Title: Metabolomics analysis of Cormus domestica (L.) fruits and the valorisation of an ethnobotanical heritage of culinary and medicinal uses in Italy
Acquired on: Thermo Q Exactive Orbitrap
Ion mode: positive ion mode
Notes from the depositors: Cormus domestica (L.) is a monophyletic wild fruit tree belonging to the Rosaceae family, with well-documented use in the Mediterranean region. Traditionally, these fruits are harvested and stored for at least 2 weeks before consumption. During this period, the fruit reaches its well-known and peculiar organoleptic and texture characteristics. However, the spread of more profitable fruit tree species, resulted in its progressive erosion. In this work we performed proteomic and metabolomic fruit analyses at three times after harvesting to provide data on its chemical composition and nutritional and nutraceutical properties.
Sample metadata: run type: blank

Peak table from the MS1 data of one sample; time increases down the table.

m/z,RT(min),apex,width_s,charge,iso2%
239.2003,8.74,2.8e5,16,-,-
201.1959,8.75,4.9e5,2,-,-
329.2295,8.76,5.6e5,4,-,-
149.0179,8.76,4.3e5,5,-,-
139.0384,8.77,3.0e5,10,-,-
323.1615,8.77,5.7e5,4,-,-
276.2295,8.77,3.1e5,19,-,-
125.0708,8.77,3.0e5,60,-,-
197.1534,8.78,8.2e5,4,-,-
130.9650,8.78,4.7e5,6,-,-
219.1350,8.78,3.9e5,2,-,-
313.1982,8.78,3.2e5,3,-,-
315.1564,8.79,5.3e5,3,-,-
159.0156,8.79,3.7e5,102,-,-
171.0621,8.79,3.2e5,146,-,-
251.1250,8.81,7.9e5,4,-,-
211.1691,8.81,7.1e5,13,-,-
233.1509,8.81,6.3e5,5,-,-
149.0182,8.81,4.3e5,6,-,-
225.1460,8.81,3.8e5,4,-,-
323.1826,8.81,3.5e5,6,-,-
281.2665,8.81,3.0e5,23,-,-
281.2087,8.82,2.8e5,26,-,-
307.1877,8.82,2.8e5,16,-,-
139.0382,8.82,2.7e5,7,-,-
207.1351,8.83,1.3e6,3,-,-
365.2295,8.83,5.1e5,4,-,-
321.1669,8.84,3.8e5,2,-,-
203.1792,8.84,3.6e5,3,-,-
221.1897,8.85,5.2e5,4,-,-
285.2898,8.85,4.0e5,3,-,-
223.1684,8.86,3.1e5,59,-,-
228.1956,8.87,1.7e6,3,-,-
243.1352,8.87,6.2e5,7,-,-
186.1850,8.87,1.7e6,3,-,-
355.2449,8.87,3.5e5,2,-,-
186.2214,8.88,6.3e5,3,-,-
208.1668,8.88,6.2e5,3,-,-
116.9901,8.88,2.8e5,3,-,-
149.0180,8.89,4.0e5,2,-,-
